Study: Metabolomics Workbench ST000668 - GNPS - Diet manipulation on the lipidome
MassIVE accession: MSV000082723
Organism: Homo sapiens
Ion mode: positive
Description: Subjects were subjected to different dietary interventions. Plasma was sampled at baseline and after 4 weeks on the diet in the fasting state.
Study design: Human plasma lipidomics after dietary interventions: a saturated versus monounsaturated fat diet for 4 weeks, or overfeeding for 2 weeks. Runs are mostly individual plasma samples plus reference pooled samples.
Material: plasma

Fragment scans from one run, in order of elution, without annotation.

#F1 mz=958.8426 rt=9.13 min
ions:
  929.786: 100.0
  879.742: 85.3
  958.828: 58.0
  914.778: 19.7
  597.487: 12.0
  601.517: 7.9
  599.502: 6.2
  88.112: 5.8
  853.719: 5.4
  861.732: 4.1
  603.537: 3.1
  602.527: 2.4
  923.759: 2.3
  577.517: 2.3

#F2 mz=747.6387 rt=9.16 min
ions:
  747.639: 100.0
  369.352: 97.9
  711.568: 56.9
  734.645: 55.6
  59.063: 32.0
  730.616: 12.4
  716.633: 12.1
  671.576: 10.7
  695.574: 8.3
  734.571: 5.4
  367.339: 3.5
  575.506: 3.5
  184.075: 3.1
  303.233: 2.4

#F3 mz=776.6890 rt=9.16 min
ions:
  747.639: 100.0
  776.687: 75.8
  734.639: 50.7
  369.351: 48.3
  88.113: 39.9
  711.569: 36.3
  730.617: 8.8
  716.635: 6.2
  671.574: 4.6
  695.579: 4.6
  184.071: 4.1
  734.570: 2.5

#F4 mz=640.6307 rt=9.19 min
ions:
  640.626: 100.0
  383.332: 14.8
  622.644: 13.4
  429.370: 8.2
  268.299: 5.6
  604.638: 5.0
  165.090: 3.5
  369.352: 2.4
  327.075: 1.9
  327.230: 1.5
  57.072: 1.4
  282.314: 1.4
  622.496: 1.2
  354.370: 1.1

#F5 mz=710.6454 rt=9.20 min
ions:
  369.352: 100.0
  710.642: 28.1
  640.626: 16.3
  671.574: 9.4
  692.629: 5.8
  367.335: 4.9
  706.610: 3.5
  161.132: 2.4
  303.232: 2.2
  147.116: 2.1

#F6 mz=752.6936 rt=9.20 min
ions:
  735.564: 100.0
  723.634: 73.8
  735.642: 60.4
  752.687: 50.7
  369.350: 44.2
  88.113: 35.1
  370.353: 20.9
  710.640: 16.3
  367.222: 8.4
  640.622: 6.9
  717.636: 5.9
  671.578: 5.4
  692.631: 5.4
  672.574: 2.9

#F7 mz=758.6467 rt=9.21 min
ions:
  735.566: 100.0
  752.685: 91.7
  184.072: 83.8
  723.637: 68.2
  735.642: 63.7
  369.351: 45.5
  758.637: 32.6
  710.639: 16.7
  370.354: 15.5
  640.622: 7.3
  752.564: 5.6
  692.628: 5.3
  671.571: 5.2
  717.636: 4.9

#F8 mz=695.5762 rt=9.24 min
ions:
  688.572: 100.0
  687.565: 61.4
  680.620: 54.1
  369.351: 53.0
  695.580: 22.2
  671.573: 9.7
  580.538: 7.3
  319.224: 5.8

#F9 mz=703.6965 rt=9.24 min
ions:
  688.572: 100.0
  703.695: 95.6
  687.565: 55.3
  680.618: 51.5
  369.350: 42.5
  695.585: 31.7
  580.536: 17.6
  671.573: 8.4
  184.071: 5.4
  319.222: 3.5
  688.655: 3.1
  327.244: 2.9
  309.237: 2.0
  686.390: 2.0

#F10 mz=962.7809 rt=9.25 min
ions:
  855.739: 100.0
  927.759: 79.3
  962.773: 66.2
  890.777: 32.8
  599.503: 28.0
  869.720: 20.3
  601.517: 18.1
  577.518: 16.5
  573.488: 15.5
  886.750: 12.6
  613.482: 9.3
  575.503: 8.7
  589.484: 5.9
  892.739: 5.5

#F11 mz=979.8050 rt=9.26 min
ions:
  927.756: 100.0
  962.771: 91.8
  855.744: 78.8
  979.807: 47.0
  890.782: 34.8
  601.519: 34.4
  599.506: 21.8
  869.719: 19.3
  573.490: 14.8
  577.517: 13.8
  625.515: 9.9
  886.753: 9.9
  962.840: 8.4
  837.722: 7.6

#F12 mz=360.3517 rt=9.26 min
ions:
  360.352: 100.0
  57.073: 13.9
  163.073: 10.3
  61.059: 5.5
  123.114: 3.9
  71.087: 2.3
  99.120: 1.5
  85.110: 1.4
  71.094: 1.3
  55.054: 1.1
  121.105: 1.1

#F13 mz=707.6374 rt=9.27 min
ions:
  369.352: 100.0
  370.356: 57.5
  672.579: 21.8
  682.626: 16.6
  367.336: 10.4
  647.575: 7.6
  641.630: 4.3
  161.132: 2.7
  147.116: 2.7
  303.232: 2.7
  368.340: 2.4
  243.211: 2.1
  304.236: 2.1

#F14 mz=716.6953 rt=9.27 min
ions:
  370.355: 100.0
  369.352: 97.6
  59.063: 32.3
  672.578: 30.1
  716.691: 26.8
  707.617: 14.1
  682.627: 12.7
  367.336: 6.3
  647.580: 6.1
  303.232: 4.7
  161.133: 4.6
  368.335: 4.0
  641.632: 3.8
  147.117: 3.2

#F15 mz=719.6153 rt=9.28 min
ions:
  370.356: 100.0
  369.352: 93.9
  716.693: 61.6
  672.579: 45.6
  682.623: 23.3
  707.617: 21.0
  641.632: 9.3
  647.571: 9.2
  368.338: 6.3
  59.063: 5.8
  367.337: 4.7
  303.232: 4.0
  304.232: 3.2
  689.607: 3.0

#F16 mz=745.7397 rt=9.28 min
ions:
  370.355: 100.0
  369.351: 89.7
  716.692: 75.7
  88.113: 72.2
  745.748: 61.7
  672.580: 58.9
  719.600: 42.5
  707.613: 23.0
  682.621: 22.7
  367.337: 9.1
  184.074: 8.5
  641.634: 7.4
  647.577: 7.3
  368.339: 6.9

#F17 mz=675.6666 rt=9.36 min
ions:
  640.627: 100.0
  360.353: 37.5
  675.666: 17.8
  642.281: 3.6
  658.639: 3.5

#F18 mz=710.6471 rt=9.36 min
ions:
  640.629: 100.0
  710.645: 50.1
  369.352: 29.6
  360.352: 22.3
  692.633: 2.8
  367.337: 2.5
  647.577: 2.1

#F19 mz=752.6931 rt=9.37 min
ions:
  710.642: 100.0
  752.689: 60.1
  369.352: 53.5
  640.627: 47.4
  88.113: 31.0
  692.632: 5.2
  647.577: 4.6
  710.552: 4.4
  367.337: 4.0
  360.352: 3.8
  370.359: 2.1
  711.574: 2.1

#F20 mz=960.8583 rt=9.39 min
ions:
  855.737: 100.0
  766.672: 17.3
  752.690: 13.9
  710.644: 8.6
  599.500: 8.5
  640.626: 4.1
  577.519: 3.9
  766.580: 3.7
  184.073: 3.3
  88.113: 3.1
  573.487: 2.7
  925.784: 2.2

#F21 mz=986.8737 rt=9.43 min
ions:
  986.869: 100.0
  881.758: 75.7
  916.793: 26.2
  599.502: 11.9
  603.534: 8.6
  597.487: 5.1
  863.747: 4.3
  88.113: 3.4
  601.518: 3.2
  625.519: 1.8
  577.520: 1.7

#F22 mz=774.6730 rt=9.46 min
ions:
  774.671: 100.0
  687.567: 67.9
  745.623: 53.3
  732.628: 17.5
  369.352: 14.2
  184.073: 10.6
  88.113: 7.8
  732.553: 6.7
  745.533: 3.3
  732.702: 2.4
  756.719: 2.2
  697.597: 2.1
  745.746: 1.9
  319.228: 1.6

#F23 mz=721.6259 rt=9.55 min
ions:
  721.624: 100.0
  685.551: 34.9
  708.628: 29.2
  369.352: 26.5
  59.063: 14.8
  673.592: 7.3
  663.569: 4.3
  367.335: 2.9
  295.227: 2.9
  277.215: 1.0
  719.308: 0.9
  305.250: 0.7

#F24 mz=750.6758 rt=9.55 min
ions:
  750.676: 100.0
  721.624: 66.0
  88.113: 18.9
  685.552: 10.1
  708.628: 9.8
  369.352: 5.0
  721.484: 3.9
  673.591: 2.5

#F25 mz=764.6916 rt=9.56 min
ions:
  764.680: 100.0
  750.675: 68.8
  721.623: 19.8
  467.409: 13.6
  547.472: 12.6
  519.440: 12.0
  493.424: 7.3
  491.409: 6.8
  575.503: 6.5
  521.456: 5.8
  465.393: 5.6
  102.128: 5.5
  750.557: 5.1
  685.552: 3.2

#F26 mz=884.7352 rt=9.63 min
ions:
  884.742: 100.0
  845.661: 96.4
  840.705: 81.5
  864.721: 46.0
  573.487: 25.9
  575.502: 24.1
  599.500: 11.3
  867.704: 8.8
  545.455: 8.6
  823.682: 8.4
  543.441: 8.4
  597.490: 7.3
  577.519: 7.0
  565.482: 5.6

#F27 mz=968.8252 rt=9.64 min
ions:
  907.774: 100.0
  942.809: 86.3
  605.549: 78.0
  968.826: 70.8
  933.789: 56.5
  884.744: 25.2
  651.533: 16.2
  603.534: 14.4
  625.518: 14.1
  623.503: 13.5
  577.519: 10.5
  845.660: 9.9
  942.735: 9.2
  840.705: 8.2

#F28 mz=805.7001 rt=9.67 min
ions:
  782.567: 100.0
  769.630: 67.9
  184.072: 39.6
  478.387: 30.5
  805.699: 18.7
  391.280: 11.7
  782.627: 5.4
  59.063: 4.5
  149.023: 3.9
  599.507: 3.3
  279.157: 3.3
  723.495: 2.7
  279.097: 2.6
  209.081: 2.4

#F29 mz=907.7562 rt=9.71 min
ions:
  866.721: 100.0
  907.756: 24.8
  795.644: 10.6
  849.694: 9.6
  571.472: 8.8
  569.456: 8.6
  547.472: 7.9
  790.689: 7.6
  810.598: 7.3
  545.453: 7.1
  831.711: 6.8
  573.486: 6.3
  595.472: 5.3
  599.500: 5.1

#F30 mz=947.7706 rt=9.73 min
ions:
  947.763: 100.0
  921.730: 56.0
  916.735: 19.1
  866.721: 2.7
  899.765: 1.9
  881.761: 1.3

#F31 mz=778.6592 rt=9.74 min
ions:
  758.568: 100.0
  184.073: 35.3
  743.619: 4.8
  481.426: 3.1
  761.631: 2.1

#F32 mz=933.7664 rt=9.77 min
ions:
  897.695: 100.0
  933.768: 18.8
  892.733: 15.8
  597.489: 2.3

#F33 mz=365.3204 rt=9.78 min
ions:
  365.320: 100.0
  147.118: 25.4
  203.055: 17.9
  131.088: 7.2
  55.064: 2.3

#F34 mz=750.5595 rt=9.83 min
ions:
  740.676: 100.0
  467.409: 63.9
  478.390: 56.0
  495.439: 40.9
  750.559: 31.9
  88.113: 25.1
  523.472: 24.7
  551.500: 15.3
  666.583: 9.6
  439.375: 7.4
  649.537: 6.0
  369.346: 5.5
  551.542: 4.8
  579.528: 3.8

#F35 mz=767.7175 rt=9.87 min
ions:
  493.423: 100.0
  521.455: 69.5
  467.408: 66.0
  549.484: 42.9
  495.439: 38.6
  577.518: 36.5
  494.424: 29.9
  523.471: 22.2
  522.460: 15.9
  551.503: 15.4
  468.413: 11.8
  550.487: 10.1
  496.440: 10.0
  578.522: 9.0

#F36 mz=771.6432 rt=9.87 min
ions:
  766.690: 100.0
  767.691: 87.3
  771.646: 49.0
  493.423: 42.2
  521.454: 29.4
  467.408: 28.7
  494.427: 23.5
  549.485: 20.3
  495.439: 18.1
  522.455: 17.6
  577.519: 15.9
  468.411: 13.5
  496.443: 10.3
  550.489: 10.0

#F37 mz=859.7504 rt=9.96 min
ions:
  856.737: 100.0
  849.692: 88.1
  859.748: 53.9
  599.501: 25.8
  559.470: 23.4
  561.487: 13.7
  597.487: 9.6
  839.711: 9.2
  59.063: 8.2
  601.519: 3.1
  337.273: 3.1
  575.504: 3.1
  557.456: 2.4
  573.487: 2.2

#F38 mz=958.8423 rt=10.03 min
ions:
  944.770: 100.0
  599.503: 14.0
  623.503: 12.7
  958.840: 10.5
  876.711: 7.4
  885.672: 7.1
  927.743: 6.6
  647.502: 6.2
  885.764: 5.4
  625.519: 3.5

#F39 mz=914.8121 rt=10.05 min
ions:
  914.803: 100.0
  911.781: 59.5
  603.535: 49.0
  875.711: 26.7
  88.113: 10.2
  880.718: 8.8
  897.752: 8.4
  601.519: 5.4
  615.497: 2.3
  863.689: 1.9

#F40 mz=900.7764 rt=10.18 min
ions:
  858.753: 100.0
  601.515: 35.0
  561.488: 32.2
  599.502: 22.4
  603.526: 22.3
  602.521: 20.4
  883.761: 18.0
  600.505: 12.9
  841.728: 10.0
  559.471: 7.9
  563.502: 6.6
  573.486: 4.6
  577.512: 4.1
  585.488: 3.9

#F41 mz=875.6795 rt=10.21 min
ions:
  575.500: 100.0
  577.510: 50.5
  599.501: 49.6
  601.512: 44.5
  578.512: 34.2
  576.505: 30.5
  858.751: 25.5
  602.515: 24.6
  573.486: 19.1
  600.506: 12.3
  603.524: 7.3
  855.739: 6.4
  604.526: 5.8
  574.490: 3.8

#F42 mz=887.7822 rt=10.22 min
ions:
  884.767: 100.0
  887.777: 53.7
  875.778: 45.6
  587.502: 23.8
  599.503: 13.6
  589.516: 13.3
  577.508: 12.6
  867.739: 11.6
  601.510: 11.1
  578.510: 10.9
  866.829: 9.4
  602.514: 9.0
  576.503: 8.5
  858.750: 8.5

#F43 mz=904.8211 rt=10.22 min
ions:
  890.807: 100.0
  884.768: 83.0
  887.781: 73.2
  904.825: 40.3
  875.775: 37.7
  577.517: 17.7
  603.534: 17.1
  587.505: 16.8
  579.533: 14.8
  599.500: 10.4
  575.504: 10.2
  867.746: 10.1
  589.516: 10.1
  102.129: 8.5

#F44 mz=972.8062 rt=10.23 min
ions:
  946.783: 100.0
  972.798: 65.2
  916.823: 50.9
  904.737: 23.2
  601.518: 19.3
  625.517: 15.9
  649.519: 6.2
  884.771: 6.2
  627.533: 6.1
  887.780: 5.3
  647.502: 5.2
  890.810: 5.0
  651.532: 5.0
  599.502: 4.5

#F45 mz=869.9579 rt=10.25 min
ions:
  808.740: 100.0
  549.487: 39.8
  535.471: 34.6
  509.455: 34.3
  563.501: 31.2
  537.486: 20.1
  808.574: 16.2
  577.521: 10.2
  523.474: 9.3
  521.454: 6.6
  184.072: 5.0
  551.506: 2.6
  782.587: 2.6
  597.488: 2.4

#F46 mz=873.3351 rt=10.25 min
ions:
  575.499: 100.0
  599.500: 88.6
  576.503: 69.9
  856.742: 66.4
  600.504: 63.2
  573.486: 38.4
  574.489: 29.2
  577.516: 24.9
  855.741: 24.3
  601.518: 23.2
  602.520: 21.6
  578.520: 19.1
  838.733: 8.2
  263.237: 7.4

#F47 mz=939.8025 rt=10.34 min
ions:
  601.517: 100.0
  939.812: 91.7
  599.502: 71.9
  603.532: 22.1
  881.759: 17.6
  625.517: 16.6
  898.781: 14.1
  575.501: 13.3
  577.517: 12.2
  59.063: 8.8
  597.486: 6.7
  339.289: 3.3
  863.746: 3.1
  263.237: 2.7

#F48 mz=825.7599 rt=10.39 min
ions:
  549.487: 100.0
  523.471: 67.2
  577.518: 60.6
  825.761: 56.2
  822.751: 41.1
  551.498: 33.2
  552.497: 8.9
  525.477: 7.4
  579.524: 6.3
  550.488: 5.6
  580.527: 5.4
  524.474: 5.0
  526.480: 4.4
  521.455: 2.5

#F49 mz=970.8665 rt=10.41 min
ions:
  906.752: 100.0
  970.873: 67.7
  886.785: 59.5
  906.837: 20.5
  589.518: 14.3
  88.113: 12.5
  599.504: 8.5
  601.516: 8.1
  869.757: 6.3
  587.502: 5.2
  577.518: 2.5
  575.501: 2.4
  591.531: 2.2
  868.848: 2.2

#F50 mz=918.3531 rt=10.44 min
ions:
  918.347: 100.0
  613.889: 86.2
  614.898: 28.8
  612.885: 26.4
  601.514: 4.4
  575.498: 4.2
  577.514: 4.1
  611.927: 3.1
  615.894: 3.0
  615.512: 2.9
  915.401: 2.6

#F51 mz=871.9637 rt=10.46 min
ions:
  575.500: 100.0
  855.765: 39.3
  573.492: 25.8
  184.073: 22.5
  599.493: 19.8
  599.517: 19.8
  135.119: 12.5
  854.731: 7.9
  784.578: 7.5
  551.497: 6.3
  551.520: 6.3
  189.158: 3.7

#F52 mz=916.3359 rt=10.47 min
ions:
  916.336: 100.0
  611.878: 59.3
  612.885: 54.8
  613.891: 19.4
  610.872: 5.3
  614.893: 2.0

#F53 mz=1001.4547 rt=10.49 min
ions:
  958.877: 100.0
  944.859: 56.4
  959.375: 6.2
  102.128: 5.4
  916.335: 2.5
  958.745: 2.5

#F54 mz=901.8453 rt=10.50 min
ions:
  601.517: 100.0
  602.520: 89.8
  603.532: 87.6
  604.536: 85.5
  884.775: 63.5
  600.507: 41.5
  599.503: 31.2
  628.538: 22.1
  578.523: 15.0
  627.534: 13.4
  577.518: 11.3
  606.551: 8.0
  866.765: 7.7
  898.913: 6.2

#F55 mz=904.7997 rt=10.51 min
ions:
  602.521: 100.0
  604.536: 95.7
  601.518: 49.7
  603.533: 47.9
  600.505: 28.4
  901.799: 20.0
  628.534: 14.6
  884.774: 14.4
  599.502: 13.5
  578.519: 10.2
  606.548: 7.8
  605.540: 7.3
  577.517: 5.3
  627.535: 5.0

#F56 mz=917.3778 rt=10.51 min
ions:
  612.884: 100.0
  613.892: 64.4
  611.879: 8.1
  614.895: 5.0
  912.799: 4.8
  904.816: 2.7

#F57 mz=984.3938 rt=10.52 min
ions:
  950.816: 100.0
  603.532: 19.1
  651.532: 8.4
  933.788: 7.6
  984.406: 6.7
  649.516: 5.5
  629.548: 5.3
  917.346: 4.2
  102.129: 4.2
  653.549: 4.0
  605.547: 3.6
  612.886: 2.3

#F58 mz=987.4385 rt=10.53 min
ions:
  984.892: 100.0
  950.813: 74.0
  88.114: 21.8
  985.409: 15.7
  984.401: 14.6
  603.534: 9.2
  933.791: 6.8
  905.756: 4.4
  651.531: 4.4
  629.545: 2.3
  649.524: 2.1
  917.343: 2.1

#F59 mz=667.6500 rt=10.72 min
ions:
  370.355: 100.0
  369.352: 94.4
  161.133: 4.8
  147.118: 4.3
  243.211: 3.1
  135.118: 2.8
  175.149: 2.6
  259.242: 2.1

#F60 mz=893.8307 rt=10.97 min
ions:
  893.833: 100.0
  592.536: 18.5
  606.552: 18.2
  594.553: 17.9
  591.533: 9.3
  593.548: 9.2
  605.548: 7.5
  620.566: 7.2
  578.518: 3.3
  619.565: 3.1
  580.535: 2.4
  577.515: 1.5
  579.536: 1.2
  846.681: 1.0

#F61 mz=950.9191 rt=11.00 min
ions:
  936.892: 100.0
  950.906: 79.5
  102.128: 14.7
  936.806: 9.3
  893.833: 6.6

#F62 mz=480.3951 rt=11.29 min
ions:
  445.368: 100.0
  383.330: 76.5
  88.112: 60.1
  397.382: 47.7
  480.395: 29.3
  89.116: 17.9
  383.366: 13.5
  417.372: 11.7
  289.289: 11.6
  307.296: 10.8
  139.076: 10.0
  287.277: 9.4
  385.334: 9.3
  427.348: 8.9

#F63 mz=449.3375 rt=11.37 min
ions:
  59.063: 100.0
  149.022: 72.9
  209.080: 3.5
  139.043: 2.6
  59.085: 2.3
  191.076: 2.0

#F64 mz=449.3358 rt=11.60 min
ions:
  59.062: 100.0
  449.340: 59.7

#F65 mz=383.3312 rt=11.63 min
ions:
  383.330: 100.0
  279.094: 24.5
  219.056: 12.3
  149.023: 9.7
  237.064: 9.6
  195.016: 9.0
  177.043: 8.5
  195.053: 8.2
  219.090: 7.2
  237.101: 4.4
  279.147: 4.3
  177.008: 2.9
  301.209: 1.7
  205.085: 1.6

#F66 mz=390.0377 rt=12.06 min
ions:
  355.283: 100.0
  149.025: 93.7
  229.175: 27.3
  373.311: 19.6
  220.972: 18.5
  355.242: 17.0
  303.977: 15.7
  284.909: 15.2
  221.976: 13.5
  302.977: 11.8
  294.904: 11.6
  157.015: 11.3
  128.954: 10.3
  201.144: 9.6

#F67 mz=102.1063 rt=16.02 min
ions:
  60.047: 100.0
  60.083: 87.4
  58.068: 7.7
  74.098: 3.7
  57.072: 2.1

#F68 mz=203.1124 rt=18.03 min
ions:
  179.077: 100.0
  161.065: 40.2
  119.018: 38.7
  203.111: 20.2
  179.039: 13.1
  137.027: 12.8
  159.069: 9.6
  195.051: 9.1
  101.009: 8.8
  177.045: 7.3
  159.049: 6.9
  200.058: 6.2
  158.073: 5.5
  120.020: 4.8

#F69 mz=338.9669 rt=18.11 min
ions:
  195.016: 100.0
  177.043: 52.7
  237.065: 48.8
  177.006: 48.0
  219.088: 47.3
  292.991: 44.1
  200.059: 26.8
  195.056: 25.2
  260.116: 24.8
  158.018: 17.1
  218.066: 16.6
  237.171: 16.4
  200.132: 15.1
  279.075: 13.8

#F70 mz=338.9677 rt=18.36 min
ions:
  195.017: 100.0
  237.064: 51.6
  237.033: 28.3
  219.011: 23.3
  219.052: 23.3
  177.006: 21.0
  210.957: 19.1
  292.980: 15.7
  338.971: 14.5
  335.046: 14.4
  274.971: 14.2
  294.984: 13.5
  98.976: 12.4
  177.043: 10.5
